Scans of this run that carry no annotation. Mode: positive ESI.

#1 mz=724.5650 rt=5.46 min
strong (>30%): 541.479 665.473
medium (5-30%): 540.476 664.465 683.232
weak (<5%): 501.486

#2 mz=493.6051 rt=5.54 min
strong (>30%): 364.175 420.235 430.378 448.355 476.299
medium (5-30%): 59.064 165.090 195.035 238.997 251.051 252.054 290.189 307.101 307.121 308.102 308.115 363.166 429.370 430.346 448.336 458.324 476.325 476.383 476.430
weak (<5%): 57.075 164.087 413.336 475.363

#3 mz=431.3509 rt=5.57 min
strong (>30%): 195.035 237.083 431.357
medium (5-30%): 116.968 167.071
weak (<5%): 134.977 151.075 165.054 165.092 166.096 167.095 177.095 191.109 193.092 207.100 221.145 312.293 403.369 413.344

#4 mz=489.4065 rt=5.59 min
strong (>30%): 489.404
medium (5-30%): 59.061 195.035 237.087 295.134 328.256 429.225 431.363 472.337
weak (<5%): 167.078 177.114

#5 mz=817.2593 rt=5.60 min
strong (>30%): 817.259
medium (5-30%): 59.062 219.173 800.526
weak (<5%): 116.968 179.104 184.070 184.086 195.035 220.178 233.196 234.193 362.182 470.236 521.260 601.510 688.390 758.446 758.562 759.563 759.587 765.518 814.629

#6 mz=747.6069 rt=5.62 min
strong (>30%): 184.073 689.556 747.601

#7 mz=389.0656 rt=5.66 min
strong (>30%): 195.036
medium (5-30%): 116.968 371.056 389.068
weak (<5%): 134.978 152.989

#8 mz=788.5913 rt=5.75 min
strong (>30%): 730.539
medium (5-30%): 184.073 788.597
weak (<5%): 594.476

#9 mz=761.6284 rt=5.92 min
strong (>30%): 703.574
medium (5-30%): 184.073 761.625

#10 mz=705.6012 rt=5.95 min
strong (>30%): 184.073 185.076
medium (5-30%): 186.078
weak (<5%): 125.000 687.569

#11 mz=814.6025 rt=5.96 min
strong (>30%): 756.551
medium (5-30%): 184.073 814.604

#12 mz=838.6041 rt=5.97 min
strong (>30%): 780.552
medium (5-30%): 184.073 838.608

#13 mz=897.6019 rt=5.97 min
strong (>30%): 703.574
medium (5-30%): 184.073 897.598

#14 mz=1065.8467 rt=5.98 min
strong (>30%): 703.574 725.553 1065.846
medium (5-30%): 184.073 542.480 666.485 704.576
weak (<5%): 726.544 726.563 782.579

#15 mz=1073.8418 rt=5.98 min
strong (>30%): 1073.835
medium (5-30%): 722.552
weak (<5%): 184.070 502.501 520.511 682.438 693.010 693.521 703.576 723.045 741.516 741.536 756.547 761.636 806.449 865.500 865.542

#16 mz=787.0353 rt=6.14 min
strong (>30%): 184.074 729.591
medium (5-30%): 185.078 186.079 526.328 726.553 726.584 727.569 728.554 729.560
weak (<5%): 86.098 124.997 187.078 478.330 550.315 623.519 645.474 646.938 692.179 708.459 727.612 728.485 751.602 766.191 766.553 768.554 783.597 784.583

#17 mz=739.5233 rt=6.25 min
strong (>30%): 556.508 680.498
medium (5-30%): 59.062 184.072
weak (<5%): 146.984

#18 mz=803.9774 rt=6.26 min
strong (>30%): 184.074 782.568 783.570
medium (5-30%): 185.075 745.560 784.574
weak (<5%): 621.473 745.491

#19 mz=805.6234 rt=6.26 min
strong (>30%): 184.073 622.490 746.479 782.563
medium (5-30%): 146.982 185.073 600.507 621.486 645.486 745.479 769.484 783.563 784.574 785.577 786.587
weak (<5%): 802.945

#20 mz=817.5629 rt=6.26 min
strong (>30%): 184.073 759.570 806.568
medium (5-30%): 185.077 645.482 758.567 769.472 807.574 808.574 809.584 810.586
weak (<5%): 634.489 782.554 783.571 784.572 804.549 805.572 811.599

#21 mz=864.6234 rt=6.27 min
strong (>30%): 806.568
medium (5-30%): 184.074 864.621

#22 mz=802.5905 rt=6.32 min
strong (>30%): 802.590
medium (5-30%): 184.073 782.566
weak (<5%): 125.000 219.173 478.329 479.329 496.344 502.333 526.326 527.332 673.924 744.543 758.572 783.572 784.563

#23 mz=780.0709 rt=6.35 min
strong (>30%): 184.073 758.567 759.571 760.573
medium (5-30%): 185.076 721.476
weak (<5%): 597.483

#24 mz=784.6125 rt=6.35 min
strong (>30%): 184.073 185.076
medium (5-30%): 186.078 782.054
weak (<5%): 125.000

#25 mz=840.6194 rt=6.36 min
strong (>30%): 782.566
medium (5-30%): 184.073 840.619

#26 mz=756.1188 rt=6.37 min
strong (>30%): 184.074
medium (5-30%): 185.078

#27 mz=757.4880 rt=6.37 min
strong (>30%): 184.073
medium (5-30%): 185.080
weak (<5%): 125.001 186.083

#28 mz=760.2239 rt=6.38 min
strong (>30%): 184.073 185.076
medium (5-30%): 186.078
weak (<5%): 86.098 125.000 758.126

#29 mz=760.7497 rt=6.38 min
strong (>30%): 184.073 185.076 186.078
medium (5-30%): 125.000 758.138
weak (<5%): 86.098 497.343

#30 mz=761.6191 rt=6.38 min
strong (>30%): 184.074 185.076 186.078
medium (5-30%): 759.137
weak (<5%): 187.080

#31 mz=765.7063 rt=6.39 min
strong (>30%): 579.531 580.537 624.506
medium (5-30%): 623.509
weak (<5%): 184.072 748.548 758.572

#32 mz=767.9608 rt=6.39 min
strong (>30%): 758.569 759.573
medium (5-30%): 184.074 579.533 760.575
weak (<5%): 185.076

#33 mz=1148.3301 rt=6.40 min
strong (>30%): 758.566 780.546
medium (5-30%): 184.073 597.482 721.468 759.573 781.558 1148.340
weak (<5%): 575.503

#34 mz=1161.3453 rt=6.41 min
strong (>30%): 758.565 782.568
medium (5-30%): 184.073 759.572 780.546 781.558 783.584 804.553 805.551 806.566 1161.339
weak (<5%): 722.466 760.563 760.589 770.555 784.563 807.567

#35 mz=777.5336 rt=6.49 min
strong (>30%): 777.544
medium (5-30%): 184.073 478.329 502.327 575.498 758.566
weak (<5%): 185.076 419.258 478.252 490.293 502.257 503.330 605.553 637.426 649.426 664.269 718.482 719.598 737.446 746.537 746.570 747.564 748.580 759.575 760.571 761.578 768.554 769.548

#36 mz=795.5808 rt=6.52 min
strong (>30%): 579.533 784.582
medium (5-30%): 184.074 747.493 778.557 785.587 795.584
weak (<5%): 623.500 786.595 787.596

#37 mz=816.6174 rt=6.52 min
strong (>30%): 758.568
medium (5-30%): 184.074 816.616
weak (<5%): 808.580

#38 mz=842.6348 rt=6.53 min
strong (>30%): 784.585
medium (5-30%): 184.074 842.636

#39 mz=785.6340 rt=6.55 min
strong (>30%): 184.073 185.076
medium (5-30%): 125.000 783.065
weak (<5%): 86.098 184.961 602.520

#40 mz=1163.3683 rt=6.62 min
strong (>30%): 758.571 784.583
medium (5-30%): 184.072 732.602 759.573 785.589 1163.356
weak (<5%): 731.606 733.612 753.587 767.577 783.570 786.595

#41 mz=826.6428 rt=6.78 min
strong (>30%): 768.587
medium (5-30%): 184.073 826.635

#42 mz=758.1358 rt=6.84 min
strong (>30%): 184.073
weak (<5%): 125.000 185.076

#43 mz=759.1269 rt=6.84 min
strong (>30%): 184.073
medium (5-30%): 185.076

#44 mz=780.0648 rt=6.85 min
strong (>30%): 184.073 760.583 780.056
medium (5-30%): 478.325 504.344 505.338 720.519 739.484 761.587
weak (<5%): 125.000 346.018 478.357 479.327 526.333 577.505 577.524 578.517 597.478 639.519 651.429 651.925 721.534 740.468 744.601 758.543 758.565 761.618 762.607

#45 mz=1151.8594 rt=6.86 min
strong (>30%): 760.581 761.584 782.560 783.567 1151.855
medium (5-30%): 184.071 723.503 762.589 784.590
weak (<5%): 724.491 749.589 758.597 784.568 836.615

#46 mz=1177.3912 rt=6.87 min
strong (>30%): 760.581 834.594
medium (5-30%): 184.073 761.583 835.598
weak (<5%): 762.582 798.596 799.600

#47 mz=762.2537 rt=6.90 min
strong (>30%): 184.073
medium (5-30%): 185.076 186.078
weak (<5%): 125.000 760.142

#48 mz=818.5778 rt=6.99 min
strong (>30%): 184.073 760.583 810.597
medium (5-30%): 677.540 786.601
weak (<5%): 506.361 552.345 676.430 787.613 809.641 811.604

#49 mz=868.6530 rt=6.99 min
strong (>30%): 810.599
medium (5-30%): 184.073 868.649

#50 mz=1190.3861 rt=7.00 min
strong (>30%): 786.600 808.579
medium (5-30%): 184.072 749.505 774.605 787.602 788.603 809.584 810.597 1190.382
weak (<5%): 625.519 760.584 771.606 772.600 784.580 800.596 811.611

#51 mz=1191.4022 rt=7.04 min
strong (>30%): 786.599 810.598
medium (5-30%): 184.073 787.600 808.582 809.585 811.603 1191.387
weak (<5%): 788.606

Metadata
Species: Homo sapiens
Treatment: before aromatase inhibitor therapy
Material: serum
Time: baseline
Method: positive mode
Clinical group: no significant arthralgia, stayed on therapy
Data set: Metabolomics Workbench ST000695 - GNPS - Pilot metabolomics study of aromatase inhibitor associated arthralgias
